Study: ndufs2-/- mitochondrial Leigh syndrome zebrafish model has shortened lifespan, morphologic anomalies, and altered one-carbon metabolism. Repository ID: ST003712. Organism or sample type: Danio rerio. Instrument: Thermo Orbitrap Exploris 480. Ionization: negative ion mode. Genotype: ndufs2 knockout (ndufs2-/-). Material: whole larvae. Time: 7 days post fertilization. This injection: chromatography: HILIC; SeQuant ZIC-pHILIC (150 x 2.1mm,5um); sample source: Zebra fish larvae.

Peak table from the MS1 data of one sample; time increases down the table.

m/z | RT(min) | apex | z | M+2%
272.481 | 9.68 | 6.1e5 | - | -
535.953 | 9.68 | 5.8e5 | 1 | -
789.947 | 9.68 | 5.6e5 | 2 | -
179.020 | 9.68 | 5.5e5 | - | -
154.015 | 9.68 | 5.5e5 | - | -
1053.930 | 9.68 | 5.2e5 | 2 | -
873.948 | 9.68 | 5.2e5 | - | -
568.954 | 9.68 | 5.1e5 | 2 | -
158.926 | 9.68 | 5.0e5 | - | -
570.965 | 9.68 | 3.9e5 | - | -
1050.934 | 9.68 | 3.6e5 | - | -
466.003 | 9.68 | 3.6e5 | - | -
285.272 | 9.68 | 3.4e5 | - | -
1049.603 | 9.68 | 3.1e5 | - | -
168.016 | 9.68 | 3.1e5 | - | -
543.435 | 9.68 | 2.8e5 | - | -
565.932 | 9.68 | 2.8e5 | - | -
539.444 | 9.68 | 2.6e5 | - | -
641.914 | 9.68 | 2.4e5 | - | -
343.090 | 9.68 | 2.2e5 | - | -
124.008 | 9.68 | 2.2e5 | - | -
476.991 | 9.68 | 2.2e5 | - | -
159.015 | 9.68 | 2.1e5 | - | -
278.952 | 9.68 | 2.1e5 | - | -
1068.917 | 9.68 | 1.9e5 | - | -
704.616 | 9.68 | 1.7e5 | - | -
874.280 | 9.68 | 1.5e5 | 3 | -
86.885 | 9.68 | 1.5e5 | - | -
1012.986 | 9.70 | 2.2e6 | 1 | 9
524.963 | 9.70 | 2.0e6 | 1 | -
576.947 | 9.70 | 1.2e6 | 2 | -
590.981 | 9.70 | 1.1e6 | 1 | -
1056.925 | 9.70 | 9.5e5 | 2 | -
286.479 | 9.70 | 8.3e5 | - | -
269.249 | 9.70 | 7.8e5 | - | -
565.956 | 9.70 | 6.7e5 | 2 | -
410.915 | 9.70 | 6.4e5 | - | -
408.012 | 9.70 | 6.3e5 | - | -
607.925 | 9.70 | 6.1e5 | - | -
685.948 | 9.70 | 5.5e5 | - | -
525.465 | 9.70 | 5.1e5 | 2 | -
132.031 | 9.70 | 4.6e5 | - | -
543.936 | 9.70 | 4.4e5 | - | -
1042.944 | 9.70 | 4.4e5 | 1 | -
301.977 | 9.70 | 4.1e5 | - | -
1050.269 | 9.70 | 3.7e5 | - | -
252.993 | 9.70 | 3.6e5 | - | -
311.970 | 9.70 | 3.4e5 | - | -
547.958 | 9.70 | 3.4e5 | - | -
335.481 | 9.70 | 3.4e5 | - | -
911.974 | 9.70 | 3.3e5 | - | -
105.020 | 9.70 | 3.0e5 | - | -
286.976 | 9.70 | 2.9e5 | - | -
427.020 | 9.70 | 2.9e5 | - | -
523.991 | 9.70 | 2.9e5 | - | -
668.978 | 9.70 | 2.8e5 | - | -
346.056 | 9.70 | 2.7e5 | - | -
281.966 | 9.70 | 2.5e5 | - | -
881.271 | 9.70 | 2.3e5 | - | -
558.017 | 9.70 | 2.1e5 | - | -
590.955 | 9.70 | 2.0e5 | - | -
294.974 | 9.70 | 1.9e5 | - | -
114.996 | 9.70 | 1.8e5 | - | -
278.872 | 9.70 | 1.8e5 | - | -
609.962 | 9.73 | 1.8e6 | - | -
543.945 | 9.73 | 1.4e6 | 1 | -
538.950 | 9.73 | 1.2e6 | 2 | -
563.936 | 9.73 | 7.3e5 | - | -
334.482 | 9.73 | 6.6e5 | - | -
626.938 | 9.73 | 5.9e5 | 1 | -
830.446 | 9.73 | 5.9e5 | - | -
195.993 | 9.73 | 5.6e5 | - | -
263.471 | 9.73 | 3.4e5 | - | -
565.915 | 9.73 | 3.1e5 | - | -
152.003 | 9.73 | 3.1e5 | - | -
509.947 | 9.73 | 2.8e5 | - | -
236.993 | 9.73 | 2.4e5 | - | -
1037.958 | 9.73 | 2.3e5 | - | -
487.979 | 9.73 | 2.0e5 | - | -
130.051 | 9.73 | 1.8e5 | - | -
1072.910 | 9.73 | 1.7e5 | - | -
1042.280 | 9.73 | 1.6e5 | 1 | -
166.995 | 9.73 | 1.5e5 | - | -
202.027 | 9.75 | 1.3e6 | - | -
265.148 | 9.75 | 8.3e5 | - | -
241.980 | 9.75 | 4.7e5 | - | -
263.974 | 9.75 | 3.9e5 | - | -
611.959 | 9.75 | 3.3e5 | - | -
282.253 | 9.75 | 2.7e5 | - | -
583.967 | 9.75 | 2.6e5 | - | -
167.036 | 9.75 | 2.3e5 | - | -
135.945 | 9.75 | 2.1e5 | - | -
402.996 | 9.78 | 1.6e6 | 1 | -
158.083 | 9.78 | 1.1e6 | - | -
209.031 | 9.78 | 6.1e5 | - | -
325.185 | 9.78 | 2.5e5 | - | -
803.432 | 9.78 | 2.3e5 | 1 | -
221.031 | 9.80 | 1.9e6 | - | -
202.073 | 9.80 | 6.6e5 | - | -
305.570 | 9.80 | 6.4e5 | - | -
426.013 | 9.80 | 4.2e5 | - | -
587.998 | 9.80 | 3.3e5 | - | -
250.040 | 9.82 | 1.7e6 | - | -
343.995 | 9.82 | 3.0e5 | - | -
538.956 | 9.82 | 2.4e5 | - | -
103.004 | 9.82 | 2.4e5 | - | -
257.240 | 9.82 | 2.3e5 | - | -
225.008 | 9.82 | 2.1e5 | - | -
135.020 | 9.82 | 1.4e5 | - | -
823.051 | 9.85 | 1.1e6 | 1 | -
227.202 | 9.85 | 5.5e5 | - | -
823.552 | 9.85 | 5.2e5 | 2 | -
620.021 | 9.85 | 3.9e5 | - | -
1087.533 | 9.85 | 2.8e5 | 2 | -
285.271 | 9.85 | 2.5e5 | - | -
235.004 | 9.85 | 2.0e5 | - | -
577.541 | 9.85 | 2.0e5 | - | -
338.067 | 9.85 | 1.8e5 | - | -
194.947 | 9.85 | 1.5e5 | - | -
131.091 | 9.85 | 1.4e5 | - | -
611.160 | 9.85 | 1.4e5 | - | -
742.070 | 9.87 | 1.0e6 | 1 | -
306.067 | 9.87 | 8.2e5 | - | -
228.052 | 9.87 | 7.8e5 | 1 | -
478.126 | 9.87 | 7.1e5 | 1 | -
1118.142 | 9.87 | 6.4e5 | 1 | -
580.543 | 9.87 | 4.8e5 | 2 | -
633.116 | 9.87 | 4.2e5 | - | -
834.035 | 9.87 | 3.7e5 | 2 | -
190.036 | 9.87 | 2.6e5 | - | -
272.089 | 9.87 | 2.3e5 | - | -
503.042 | 9.87 | 2.1e5 | - | -
129.039 | 9.87 | 1.9e5 | - | -
845.527 | 9.87 | 1.9e5 | - | -
291.084 | 9.90 | 2.0e6 | 1 | -
306.077 | 9.90 | 1.9e6 | 1 | -
118.999 | 9.90 | 4.1e5 | - | -
113.000 | 9.90 | 3.2e5 | - | -
1140.112 | 9.90 | 2.6e5 | 1 | -
588.531 | 9.90 | 2.6e5 | - | -
618.541 | 9.90 | 2.0e5 | 2 | -
842.029 | 9.90 | 1.9e5 | 2 | -
960.065 | 9.90 | 1.7e5 | - | -
125.025 | 9.90 | 1.6e5 | - | -
272.001 | 9.90 | 1.6e5 | - | -
261.073 | 9.92 | 7.0e5 | - | -
875.628 | 9.92 | 2.5e5 | 2 | -
257.240 | 9.92 | 1.9e5 | - | -
218.013 | 9.92 | 1.9e5 | - | -
104.036 | 9.92 | 1.8e5 | - | -
591.534 | 9.92 | 1.4e5 | - | -
149.010 | 9.94 | 1.6e6 | 1 | -
649.102 | 9.94 | 9.4e5 | 1 | 16
655.110 | 9.94 | 4.0e5 | - | -
671.084 | 9.94 | 3.1e5 | - | -
306.569 | 9.94 | 2.2e5 | - | -
554.124 | 9.97 | 2.9e5 | 1 | -
183.030 | 9.97 | 2.0e5 | - | -
379.136 | 9.97 | 1.9e5 | - | -
155.002 | 9.99 | 1.3e6 | 1 | -
262.964 | 9.99 | 7.7e5 | - | -
194.906 | 9.99 | 6.2e5 | - | -
165.041 | 9.99 | 5.1e5 | - | -
313.005 | 9.99 | 4.5e5 | - | -
181.001 | 9.99 | 4.0e5 | - | -
198.992 | 9.99 | 2.4e5 | - | -
340.941 | 9.99 | 2.3e5 | - | -
246.992 | 9.99 | 1.8e5 | - | -
314.966 | 9.99 | 1.8e5 | - | -
233.031 | 9.99 | 1.5e5 | - | -
390.982 | 9.99 | 1.5e5 | - | -
173.010 | 9.99 | 1.5e5 | - | -
588.076 | 10.01 | 9.6e5 | 1 | -
172.958 | 10.01 | 4.8e5 | - | -
178.973 | 10.01 | 2.3e5 | - | -
647.931 | 10.01 | 1.4e5 | - | -
402.012 | 10.04 | 6.0e5 | - | -
226.942 | 10.04 | 3.5e5 | - | -
288.960 | 10.04 | 2.0e5 | - | -
549.953 | 10.04 | 1.7e5 | - | -
289.996 | 10.04 | 1.5e5 | - | -
244.953 | 10.04 | 1.5e5 | - | -
217.083 | 10.04 | 1.4e5 | - | -
275.089 | 10.06 | 5.3e5 | - | -
272.884 | 10.06 | 1.5e5 | - | -
262.954 | 10.09 | 4.4e5 | - | -
167.021 | 10.09 | 1.9e5 | - | -
166.976 | 10.09 | 1.4e5 | - | -
287.954 | 10.11 | 1.1e6 | - | -
366.928 | 10.11 | 6.6e5 | - | -
209.976 | 10.11 | 6.3e5 | - | -
351.057 | 10.11 | 5.4e5 | - | -
348.917 | 10.11 | 4.9e5 | - | -
232.010 | 10.11 | 3.9e5 | - | -
289.950 | 10.11 | 3.8e5 | - | -
198.955 | 10.11 | 2.8e5 | - | -
222.027 | 10.11 | 2.8e5 | - | -
290.947 | 10.11 | 2.8e5 | - | -
189.022 | 10.11 | 2.7e5 | - | -
185.989 | 10.11 | 2.1e5 | - | -
